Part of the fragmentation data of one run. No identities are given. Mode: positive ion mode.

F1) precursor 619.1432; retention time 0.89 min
125.9922	2
247.9341	2
267.9383	2
269.9384	4
287.9478	3
289.9439	4
290.9246	4
291.9389	4
309.9514	2
311.9456	2
329.9629	3
331.9556	10
333.9487	5
349.9627	2
351.9588	8
352.9440	3
353.9561	4
371.9706	2
373.9653	3
391.9787	3
393.9697	17
395.9636	3
413.9749	14
414.9656	2
415.9720	11
455.9866	19
457.9817	6
475.9936	20
477.9892	38
478.9902	3
494.0020	2
540.0059	100
541.0134	11
558.0156	37
559.0221	3
602.0197	3

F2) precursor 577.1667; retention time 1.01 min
132.0798	2
144.0815	3
146.0600	14
147.0460	2
147.0619	2
159.0910	2
163.0385	7
188.0704	100
189.0736	12
205.0966	27
206.0975	2
423.0080	1

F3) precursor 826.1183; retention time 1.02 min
163.0364	2
188.0713	26
189.0721	5
205.0957	16
206.0989	3
622.0288	100
623.0344	16
624.0322	2

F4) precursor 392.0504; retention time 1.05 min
98.9761	3
117.0340	7
135.0457	19
145.0274	11
163.0386	100
164.0419	8
165.0449	3
185.0244	3
233.0256	14
237.0052	4
255.0188	7
273.0283	4

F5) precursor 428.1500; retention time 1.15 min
120.0805	100
121.0845	14
177.0592	5
186.0898	6
235.1075	10

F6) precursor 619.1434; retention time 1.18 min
125.9930	3
145.0315	3
267.9388	2
287.9470	4
289.9424	8
290.9278	4
291.1020	4
291.9393	4
292.9240	2
309.9474	3
311.9457	2
329.0514	4
329.9584	4
331.9533	10
333.9498	4
347.0581	14
348.0549	4
351.9614	9
352.9432	2
353.9552	4
371.9664	3
373.9620	3
391.9760	3
393.9713	21
395.9714	3
413.9782	12
415.9705	14
455.9887	19
457.9814	6
475.9928	22
477.9892	40
478.9757	3
540.0065	100
541.0082	9
558.0158	31
559.0219	4

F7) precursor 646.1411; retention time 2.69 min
73.0114	6
104.9843	9
130.0490	13
148.0248	9
151.9830	32
177.0039	10
194.0310	61
195.0319	6
196.0256	8
232.0300	4
249.0554	17
250.0512	4
260.0388	7
282.0337	11
306.0439	10
323.0739	100
324.0763	13
325.0700	12
644.0147	12

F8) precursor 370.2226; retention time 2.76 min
70.0667	12
121.0632	10
123.0480	5
130.0857	100
131.0890	9
147.0448	5
149.0602	8
167.0696	6
177.0573	5

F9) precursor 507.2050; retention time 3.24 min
135.1177	9
331.1730	100
332.1740	14
361.0695	4

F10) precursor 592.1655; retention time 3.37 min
295.0612	9
307.0572	9
313.0703	3
315.0501	100
316.0537	26
325.0711	21
326.0740	4
337.0698	16
349.0727	8
351.0865	3
355.0811	17
361.0760	3
365.1034	5
367.0815	3
379.0803	23
391.0815	7
403.0786	9
404.0801	3
409.0948	12
421.0946	10
422.0971	3
427.1053	7
439.1060	10
440.1045	4
445.1054	3
457.1147	20
458.1180	3
475.1047	4
475.1314	6
481.1149	7
499.1169	4
505.1143	5
523.1249	9
529.1357	3
541.1356	7
559.1512	4

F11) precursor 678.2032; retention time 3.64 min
127.0387	6
145.0491	7
163.0389	5
271.0584	2
303.0498	2
354.0954	6
355.0844	25
356.0861	4
372.1075	100
373.1117	20
374.1192	4
619.1334	4
622.0280	3
678.2013	19

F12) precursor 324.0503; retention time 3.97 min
98.9742	4
143.0035	5
146.9971	5
153.0182	9
158.9952	5
161.0139	4
175.0289	5
189.0119	7
198.0184	4
199.0243	4
201.0057	5
219.0189	4
229.0522	4
273.1369	4
302.0379	4
303.0491	100
304.0506	14
305.0575	6

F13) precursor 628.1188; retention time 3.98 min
127.0398	14
147.0462	6
163.0398	7
177.0568	7
287.0512	9
301.0739	8
303.0491	57
304.0551	12
324.0265	18
325.0341	15
329.0838	100
377.0166	13
395.0282	13
485.0327	6
503.0528	16
527.0513	9
569.1284	14
571.1066	13
625.0358	15

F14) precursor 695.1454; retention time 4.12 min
163.0412	6
166.0880	6
172.0415	6
204.0667	35
259.1067	10
271.0603	51
272.0686	8
287.0497	6
301.1191	78
302.1233	19
319.1316	100
320.1322	25
325.1197	9
337.1382	26
357.1469	6
675.2644	7

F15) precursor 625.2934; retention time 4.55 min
331.9524	2
351.9602	1
393.9686	3
413.9775	2
415.9714	2
455.9869	3
475.9925	3
477.9891	5
540.0049	12
541.0073	2
558.0165	5
622.0285	100
623.0314	26

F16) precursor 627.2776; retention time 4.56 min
85.0305	5
145.0466	6
163.0384	7
167.0709	5
255.2111	30
272.0652	7
287.0559	10
288.0580	7
338.0918	7
353.9647	5
363.0577	6
381.0656	11
399.3262	9
423.0796	17
441.0952	11
477.9904	8
479.9876	5
513.1060	6
542.0129	11
555.1233	39
561.3826	8
573.1259	14
618.2798	6
623.0432	6
624.0388	100
625.0391	25
627.2745	30

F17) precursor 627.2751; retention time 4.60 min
479.9966	6
542.0153	17
555.1304	9
560.0234	9
623.0406	6
624.0340	100
625.0403	26

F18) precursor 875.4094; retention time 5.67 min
93.0715	5
95.0845	6
107.0854	11
109.0998	5
129.0518	9
147.1180	5
149.1317	5
159.1175	6
261.0275	6
279.0367	19
321.0486	13
363.0897	5
489.2549	12
529.2474	10
533.2959	10
533.7974	8
545.2511	6
560.2286	8
563.2475	12
631.3175	13
631.8295	6
632.3276	13
636.2946	6
636.7892	6
644.3303	9
670.3234	12
670.8161	14
671.3311	7
683.2863	6
704.3525	100
704.8553	98
705.3594	58
705.8623	20
706.3603	10
706.8639	7
875.4131	15

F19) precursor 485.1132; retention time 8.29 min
225.0622	4
485.1122	100

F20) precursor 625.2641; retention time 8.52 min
331.9541	2
393.9706	3
413.9760	2
415.9728	2
455.9868	2
475.9957	3
477.9897	5
540.0059	11
541.0072	2
558.0159	4
622.0283	100
623.0317	24
625.2665	1

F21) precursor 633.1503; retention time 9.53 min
223.0642	3
224.0609	2
225.0592	3
227.0408	1
299.0609	4
301.0645	2
355.0703	3
356.0681	4
357.0680	6
358.0687	2
375.0827	1
633.1514	100

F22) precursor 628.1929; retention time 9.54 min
73.0481	8
149.0440	4
167.0529	7
185.8874	4
207.0344	5
223.0649	68
224.0651	12
225.0438	25
226.0409	5
266.9995	15
281.0497	19
282.0546	5
285.0101	28
286.0080	8
287.0092	9
297.0800	14
299.0605	46
300.0645	9
301.0620	7
341.0206	6
342.0270	7
355.0703	100
356.0722	40
357.0698	14
359.0283	24
361.0300	6
371.0993	18
372.1028	8
373.0854	8
429.0895	11
625.0363	8

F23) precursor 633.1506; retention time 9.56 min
223.0587	9
287.0076	4
301.0589	5
355.0685	7
357.0676	7
373.1059	4
633.1488	100

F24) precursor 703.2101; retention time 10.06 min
223.0620	43
281.0535	21
284.8149	19
285.0104	38
286.0131	16
299.0604	48
300.0626	27
301.0578	18
355.0704	100
356.0723	38
357.0710	23
359.0293	53
361.0266	23
371.0994	20
429.0943	23
446.7241	16
605.5466	17

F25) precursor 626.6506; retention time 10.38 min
190.9032	21
394.9723	4
475.9919	5
478.9864	7
479.9902	5
541.0116	12
542.0173	8
559.0060	6
560.0247	4
623.0322	100
624.0334	70
625.0346	10

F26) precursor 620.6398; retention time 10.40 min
125.9919	3
245.9372	3
267.9413	2
269.9337	4
284.8146	3
289.9412	6
290.9283	3
291.9371	3
311.9491	2
329.9587	3
331.9532	9
333.9518	3
349.9629	2
351.9596	7
352.9535	3
353.9528	3
371.9656	3
373.9637	3
391.9788	3
393.9727	18
395.9659	4
411.9814	4
413.9762	12
415.9734	12
416.9572	2
455.9875	16
457.9817	6
475.9943	22
477.9904	36
478.9847	3
496.0014	2
540.0060	100
541.0101	10
558.0168	35
559.0232	4
602.0190	2

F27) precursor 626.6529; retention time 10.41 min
190.8990	11
331.9515	4
394.9805	3
414.9846	4
477.9958	5
478.9971	6
540.0054	3
541.0109	8
542.0170	5
559.0204	6
622.0319	3
623.0319	100
624.0363	57
625.0400	5

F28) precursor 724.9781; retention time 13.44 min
558.6893	3
582.0144	9
602.0252	6
622.0338	4
637.9324	3
681.9575	11
682.9626	2
683.9574	3
701.9612	100
702.9617	12
703.9589	38
704.9608	6
711.9590	17
713.9553	5
724.9727	5

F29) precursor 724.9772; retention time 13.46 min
582.0148	9
602.0225	6
622.0240	3
637.9503	5
681.9540	13
683.9600	4
701.9596	100
702.9589	13
703.9609	51
704.9659	6
711.9564	15
712.9624	3
713.9552	11
724.9734	5

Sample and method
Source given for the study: food metagenome
Mass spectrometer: maXis
Material: spice_mix_indian
Method: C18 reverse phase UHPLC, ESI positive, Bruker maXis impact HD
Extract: ethanol-water (19:1)
Food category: food_source_plant
Setting: solid material, frozen
Data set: GFOP - Food - Beverage - Data set 1
Keywords: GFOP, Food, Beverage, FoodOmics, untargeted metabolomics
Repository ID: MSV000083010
